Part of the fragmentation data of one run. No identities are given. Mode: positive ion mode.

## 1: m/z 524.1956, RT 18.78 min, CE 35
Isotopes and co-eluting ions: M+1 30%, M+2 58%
165.0607;12  166.0233;2  182.0665;100  183.0286;25  184.1584;23  274.1304;2  334.7454;4  349.8849;11  354.6996;4  363.9243;6  379.1836;3  379.8714;2  397.0557;32  428.1913;5  437.6962;4  478.0949;5  498.6642;2  506.1401;3

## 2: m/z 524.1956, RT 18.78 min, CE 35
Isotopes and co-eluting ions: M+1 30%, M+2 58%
164.9572;15  166.2170;12  182.0107;100  183.0618;74  263.9684;2  276.1322;3  289.0565;2  301.1989;2  313.0929;2  344.9207;2  348.9624;24  393.2157;3  394.7034;5  396.0541;6  445.0524;2  460.0928;4  479.2923;2  508.2708;3

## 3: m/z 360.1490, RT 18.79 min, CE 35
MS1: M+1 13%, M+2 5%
163.0162;4  185.1137;3  198.9545;20  210.9949;23  229.0290;4  255.1707;4  263.0380;4  270.8256;11  280.0447;6  298.8088;5  301.1630;25  313.0140;4  315.2085;19  317.1591;6  325.2531;23  325.9915;36  343.1809;100  344.0707;19

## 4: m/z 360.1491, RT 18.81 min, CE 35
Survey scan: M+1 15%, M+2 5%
130.0934;5  199.1785;23  210.9315;8  231.0213;5  260.1940;11  268.2461;5  268.9835;7  271.0464;20  272.7090;14  289.3240;9  299.0388;7  301.9055;8  315.0630;52  317.0034;6  326.1540;7  343.0963;100  343.8387;14  351.7739;11

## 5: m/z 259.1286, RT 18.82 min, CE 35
129.9938;100  169.2176;3  179.0379;1  184.8524;2  199.0394;1  213.1167;2  229.1568;1  241.1237;4  242.1729;1

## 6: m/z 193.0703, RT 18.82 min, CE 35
57.9554;1  108.8434;1  113.1542;1  134.9978;10  137.0987;2  137.9688;4  140.0673;2  146.0328;1  148.0670;6  149.0159;1  152.9171;5  166.0095;6  175.0073;1  176.0712;20  177.0326;100

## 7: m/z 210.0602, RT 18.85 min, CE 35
80.9901;3  110.9857;3  121.1372;3  138.1476;3  146.9424;21  150.0902;6  151.0497;4  162.0141;3  164.0522;17  166.1060;3  167.8241;9  168.8308;8  174.9105;100  178.9842;4  180.0990;4  182.0705;16  190.9575;11  201.1466;4

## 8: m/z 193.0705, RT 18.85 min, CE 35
119.9730;1  129.9430;1  134.1348;1  135.0919;6  145.9913;2  146.9994;1  148.1184;10  149.9624;1  152.0021;1  152.9949;1  157.8463;4  162.0562;1  165.9718;5  176.0348;11  177.0352;100  184.9679;1

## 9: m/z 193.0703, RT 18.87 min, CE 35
95.0844;1  100.9472;1  116.9874;2  119.0415;2  128.9140;8  138.9025;3  146.1879;26  146.8999;100  149.0319;1  151.0218;1  151.9679;1  156.9203;63  163.1537;2  164.9818;8  174.8959;24  176.1232;2

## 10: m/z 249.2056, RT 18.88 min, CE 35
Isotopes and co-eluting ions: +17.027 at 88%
100.9912;7  114.9225;36  116.9787;10  126.8674;1  132.8646;2  161.1215;2  172.8746;100  175.0458;11  176.9738;1  189.1153;4  193.0976;3  201.0064;2  202.2254;2  204.0241;2  205.0472;2  213.0250;2  231.0845;19  232.1221;4

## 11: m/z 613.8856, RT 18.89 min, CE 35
257.9848;24  305.2514;13  355.3135;19  358.2220;41  362.0075;28  452.3925;26  481.1618;20  483.7624;23  517.0460;100  595.2421;80  596.4332;20

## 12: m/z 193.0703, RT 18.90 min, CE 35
87.0491;2  94.8595;1  116.8469;1  119.0615;2  129.0266;6  136.9942;1  139.0211;4  146.1723;26  147.0261;100  147.9442;1  151.0156;1  156.9488;67  175.0771;22  176.1023;2

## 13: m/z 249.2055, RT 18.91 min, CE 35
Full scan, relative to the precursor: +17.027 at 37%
100.9429;6  115.0822;31  116.9363;16  159.0260;2  173.0204;100  174.9072;8  179.1884;2  188.9558;2  191.1097;2  193.0618;5  197.0441;2  202.9305;4  203.9968;3  205.0661;2  207.1830;2  221.0196;2  230.9325;24  231.9942;5

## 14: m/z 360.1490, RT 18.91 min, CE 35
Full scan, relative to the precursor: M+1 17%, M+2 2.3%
130.0497;7  199.0219;9  211.0542;11  224.0234;7  226.7989;15  273.1558;27  274.3405;8  285.0918;7  289.1160;18  299.3586;7  301.2387;9  314.9317;17  317.1835;9  320.7609;13  325.3452;44  326.0056;68  342.9530;100  343.8424;100

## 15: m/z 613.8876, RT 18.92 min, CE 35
269.0818;15  287.1203;29  431.0347;30  437.4276;13  438.9715;100  484.4399;33  485.1115;23  493.1896;21  520.9773;28  578.4553;25  595.9332;31  597.4597;16

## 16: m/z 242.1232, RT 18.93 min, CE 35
84.0270;7  125.8843;5  128.1291;5  143.9676;6  163.8267;3  177.0647;5  180.0588;5  183.0010;21  188.9983;3  196.0644;40  197.0643;13  200.1427;3  200.9708;7  206.1318;14  212.2084;8  214.1188;7  223.9670;100  224.9923;25

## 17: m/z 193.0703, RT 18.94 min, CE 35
94.9145;3  97.0804;2  112.8792;1  118.9641;3  120.0655;2  128.9989;10  133.0862;1  135.0072;2  137.0395;4  138.9603;4  148.0408;3  148.9834;3  150.9803;3  156.9209;100  163.9896;3  164.8063;14  175.0772;35  176.0274;4

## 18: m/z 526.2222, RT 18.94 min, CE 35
164.8844;9  182.0167;100  182.9227;7  303.9354;4  346.1431;4  347.1375;4  348.9217;4  349.8062;13  363.9555;7  377.0886;4  395.1840;6  396.3611;5  397.1072;30  411.3088;6  466.3263;4  480.0098;4  482.5800;9  507.6949;4

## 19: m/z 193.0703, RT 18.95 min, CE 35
57.9003;2  80.8709;2  98.0035;1  126.0711;2  134.9548;5  137.8670;1  147.0355;5  148.0356;8  149.0301;1  150.0096;2  157.9414;6  166.0657;6  175.0010;2  176.0616;18  177.0496;100  185.0158;1

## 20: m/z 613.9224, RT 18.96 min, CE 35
450.8947;44  460.9244;77  481.3312;88  484.1498;25  500.1061;83  516.0483;31  596.3569;38  597.4645;100

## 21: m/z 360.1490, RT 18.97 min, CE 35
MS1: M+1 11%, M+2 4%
126.8672;2  144.8463;6  162.8394;6  181.0390;6  198.0940;8  244.2398;2  273.0891;2  288.9827;21  297.2123;2  299.9948;8  307.0791;12  311.8989;10  318.9089;3  325.2107;51  329.3532;1  341.1131;11  342.1563;26  342.9315;100

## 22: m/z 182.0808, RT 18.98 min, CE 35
135.9871;24  164.9504;100

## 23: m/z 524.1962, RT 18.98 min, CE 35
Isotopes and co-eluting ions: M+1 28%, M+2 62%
164.9621;20  165.9187;6  182.0828;100  182.9423;22  184.0930;9  289.8923;8  327.0447;6  345.8375;10  349.3853;10  355.0275;12  364.0694;20  397.0566;34  397.6570;8  453.2240;11  465.0387;5  472.0356;8  488.1434;12  508.2910;14

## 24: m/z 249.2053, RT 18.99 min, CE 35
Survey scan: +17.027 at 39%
100.8885;4  114.8784;31  116.9781;11  147.0851;1  172.9887;100  175.0258;8  189.0718;5  191.0803;1  193.0371;3  202.9922;2  204.9802;1  212.9906;1  231.0468;22  232.0566;2

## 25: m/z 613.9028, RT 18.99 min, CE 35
284.3454;25  355.1669;84  362.2491;24  390.3451;68  420.9022;31  437.5228;22  466.0854;59  484.0543;52  485.2024;52  493.2167;100  552.2696;29  596.2096;24

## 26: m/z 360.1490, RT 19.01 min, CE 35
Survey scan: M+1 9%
162.8258;5  180.1912;9  197.9487;8  229.1954;4  251.8321;4  259.1737;4  271.3148;8  276.7589;4  288.8324;14  297.9184;3  299.9839;16  306.7786;17  312.1603;11  315.9190;3  324.0830;40  324.9536;100  331.7522;5  342.8584;100

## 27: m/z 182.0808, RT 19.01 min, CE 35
135.9671;24  164.9697;100

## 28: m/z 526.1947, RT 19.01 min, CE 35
148.9457;5  165.0724;21  166.1256;6  182.0267;100  183.0884;24  184.0873;30  243.1397;6  332.7465;6  345.3190;4  347.2606;4  349.8823;6  352.0886;17  364.1497;17  365.3226;9  389.9412;4  392.1764;7  397.0784;20  508.1727;14

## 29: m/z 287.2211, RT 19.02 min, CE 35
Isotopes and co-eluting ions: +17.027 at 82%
84.9604;14  124.9220;28  144.8393;15  154.8975;9  160.9603;11  174.9997;35  177.1898;41  187.2019;20  199.1610;37  206.1473;11  223.0583;32  224.9894;50  231.0815;9  245.8835;36  251.0797;8  268.3151;21  269.0944;100  277.8097;11

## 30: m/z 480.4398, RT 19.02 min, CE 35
136.0368;3  146.9767;3  165.0698;23  182.0177;100  299.3355;1  318.2080;2  349.9904;1  351.1887;4  461.9938;2

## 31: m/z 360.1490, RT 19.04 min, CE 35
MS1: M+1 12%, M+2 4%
126.9809;10  162.8760;6  180.0675;6  197.9750;8  226.1266;3  256.3107;2  270.1296;3  273.9669;2  279.1161;2  288.9026;24  299.9309;9  306.8906;19  324.2333;38  324.9685;100  331.9755;2  340.6530;2  342.2061;19  342.9745;88

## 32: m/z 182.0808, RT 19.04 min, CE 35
136.0919;23  164.9560;100

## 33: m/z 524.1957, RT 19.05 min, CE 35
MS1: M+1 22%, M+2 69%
165.1586;11  182.1035;100  182.8860;21  184.2128;11  247.0233;7  304.1041;8  318.2898;6  345.2746;10  349.1378;10  350.0547;22  364.1414;13  365.2243;4  395.7789;4  397.1768;39  427.9738;17  461.2252;11  478.3470;4  508.0223;13

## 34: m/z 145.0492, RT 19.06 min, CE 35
84.9778;2  98.9297;25  126.9205;100

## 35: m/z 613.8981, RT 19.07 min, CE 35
235.2614;48  282.3255;100  355.3802;84  422.1659;34  432.3362;34  485.2751;98  523.8655;69  535.1834;34  596.1561;39  597.8345;48

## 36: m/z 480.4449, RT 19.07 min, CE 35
136.0908;3  146.9457;2  165.0290;19  182.0664;100  351.0588;2

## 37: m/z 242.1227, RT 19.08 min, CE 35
83.9998;6  99.1313;4  128.0166;6  128.8761;4  143.8829;4  177.0160;10  182.9357;32  184.0129;4  196.0054;54  197.1375;19  198.1038;5  200.9983;4  206.0151;11  206.9023;7  211.9672;4  214.1152;15  224.0036;100  224.9126;28

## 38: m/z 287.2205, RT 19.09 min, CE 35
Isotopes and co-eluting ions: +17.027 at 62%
122.9811;19  123.9477;35  124.9223;100  168.8190;13  174.8285;46  177.0431;39  186.8502;17  199.0972;56  205.9570;20  222.9598;47  225.0408;75  227.0912;26  240.9979;25  242.1010;22  246.0789;38  252.1091;21  269.2868;81  277.8335;30

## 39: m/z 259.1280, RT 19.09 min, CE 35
97.0070;1  129.8999;100  146.0322;2  168.9969;7  179.0547;3  184.8944;8  192.2245;2  200.9841;1  202.8257;2  209.1086;2  210.9606;1  213.1230;2  214.9537;2  223.0569;1  223.9744;1  231.2320;1  240.9474;12  242.0075;2

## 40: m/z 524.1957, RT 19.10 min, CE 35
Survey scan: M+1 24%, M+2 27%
146.9737;1  164.9784;14  182.0791;100  343.3939;1  361.9692;2  506.2946;1

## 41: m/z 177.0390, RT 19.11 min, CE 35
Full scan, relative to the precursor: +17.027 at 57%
94.9611;5  129.0329;6  140.8875;100  149.0186;1  158.8594;5

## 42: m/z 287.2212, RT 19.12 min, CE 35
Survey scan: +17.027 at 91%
122.9918;10  123.9883;39  124.9926;40  144.9694;14  175.0522;21  176.8423;13  186.8844;13  199.0322;31  206.1413;9  219.2649;9  222.9601;20  224.9170;44  241.1872;15  245.0233;18  251.0706;12  268.9945;100  270.1384;13  277.9824;10

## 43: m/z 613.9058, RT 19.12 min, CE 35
356.9390;23  455.6815;13  484.1474;18  570.0790;29  594.4370;100  597.2556;10

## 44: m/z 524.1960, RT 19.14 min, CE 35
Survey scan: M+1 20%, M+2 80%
146.9207;1  165.0536;12  181.9959;100  343.3692;1  344.2144;2  360.9094;1  361.8239;1

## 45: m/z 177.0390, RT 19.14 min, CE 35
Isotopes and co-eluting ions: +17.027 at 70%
94.9492;5  129.0198;7  140.9048;100  148.9921;1  158.8295;5

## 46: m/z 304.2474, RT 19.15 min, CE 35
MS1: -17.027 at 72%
117.9393;2  129.0628;2  130.0526;6  198.0240;2  199.1464;2  200.1227;3  229.1497;2  240.2187;3  245.8275;2  258.0262;15  268.1259;3  273.8159;1  278.1053;2  280.9339;1  286.1716;100  287.0323;35  288.3420;2

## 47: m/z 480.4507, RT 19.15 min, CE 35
146.9848;5  164.9346;15  182.0760;100

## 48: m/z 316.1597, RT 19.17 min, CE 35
136.8751;38  154.1916;5  168.0869;2  174.0901;3  182.0589;11  185.9955;2  212.8790;3  242.2391;3  252.1894;2  256.9501;4  270.2591;5  271.1979;2  274.8599;15  279.8707;3  287.2489;16  287.9214;2  298.0171;44  298.9366;100

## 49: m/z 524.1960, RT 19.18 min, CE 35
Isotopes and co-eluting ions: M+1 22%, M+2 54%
165.0650;11  182.0990;100  361.9292;1  395.1578;1  505.7186;1

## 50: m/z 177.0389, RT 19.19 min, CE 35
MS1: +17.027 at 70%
94.9576;4  128.9301;7  141.0136;100  148.9587;1  158.8918;4

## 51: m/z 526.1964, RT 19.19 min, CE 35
148.9805;4  165.0957;34  182.0920;100  183.0680;37  184.1275;29  298.8252;5  334.0881;6  336.7928;3  346.4189;3  350.1449;26  352.0979;14  364.1215;17  396.1168;4  396.9858;33  406.0316;6  427.9106;9  461.3430;15  466.1949;4

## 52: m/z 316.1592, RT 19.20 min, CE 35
133.8429;4  136.9544;42  158.9873;4  182.0299;11  187.1653;4  226.9218;7  234.9852;3  257.0114;5  269.9651;9  272.1937;5  273.2727;4  275.0132;18  281.1459;6  287.6961;6  297.3042;17  298.1569;63  298.8330;100  306.7717;5

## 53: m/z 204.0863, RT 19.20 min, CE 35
59.9352;72  83.0790;8  84.0197;6  84.8757;17  95.9379;17  114.0034;57  125.9913;44  137.9942;25  143.9360;15  144.9895;53  155.9848;24  158.0110;10  162.1755;8  162.9721;36  168.0455;100  180.9944;7  185.9774;92  186.9960;32

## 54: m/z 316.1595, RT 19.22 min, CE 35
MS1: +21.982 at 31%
101.1091;3  130.0058;7  136.9443;42  153.8678;5  159.0071;9  162.0290;5  173.2097;3  181.9638;15  196.0264;3  198.0581;3  270.1677;5  271.2851;4  273.1816;3  274.2782;6  274.9922;15  285.7235;3  298.3101;100  298.9303;66

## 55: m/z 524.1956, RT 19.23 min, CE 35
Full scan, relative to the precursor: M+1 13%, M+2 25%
164.8951;5  166.0290;6  181.9997;100  183.1257;18  184.2319;9  303.9309;4  345.0510;7  349.0186;5  352.2006;8  361.0510;6  364.2296;10  370.1426;6  374.0955;10  378.9289;5  391.8586;4  396.9251;15  406.4363;6  481.9544;7

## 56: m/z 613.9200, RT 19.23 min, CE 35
354.9847;100  422.2097;45  480.0578;42  484.2043;59  485.0113;66

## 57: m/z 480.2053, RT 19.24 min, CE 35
146.9704;2  165.0307;16  182.0406;100  318.0687;1  336.1493;1

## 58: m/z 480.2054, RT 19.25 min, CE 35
135.9990;2  146.9318;4  164.9674;16  182.0734;100  351.0432;2

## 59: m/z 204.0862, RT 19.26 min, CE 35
59.9038;71  84.9797;15  96.0120;15  96.9241;5  113.9312;48  125.9409;39  138.0009;22  143.9209;15  145.0130;57  156.0610;28  158.0411;9  160.1549;5  161.9397;9  163.0645;31  167.9444;85  181.0404;8  186.0138;100  186.9788;22

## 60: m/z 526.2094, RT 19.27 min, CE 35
164.9174;16  165.9384;18  182.0828;100  183.1111;14  184.0904;12  289.2401;4  336.0529;4  337.2319;6  345.2149;7  345.9988;4  349.0481;3  349.9292;9  364.1417;14  382.4042;6  396.9980;37  428.0592;21  467.9752;4  479.8112;3

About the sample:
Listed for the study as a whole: Petroselinum crispum, blank sample
Mass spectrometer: LTQ-FT (Thermo Fisher Scientific)
Sample: cultivar: Paramount; treatment: greenhouse grown; organism: Petroselinum crispum; tissue: shoot
Data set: LC-MS analysis of parsley
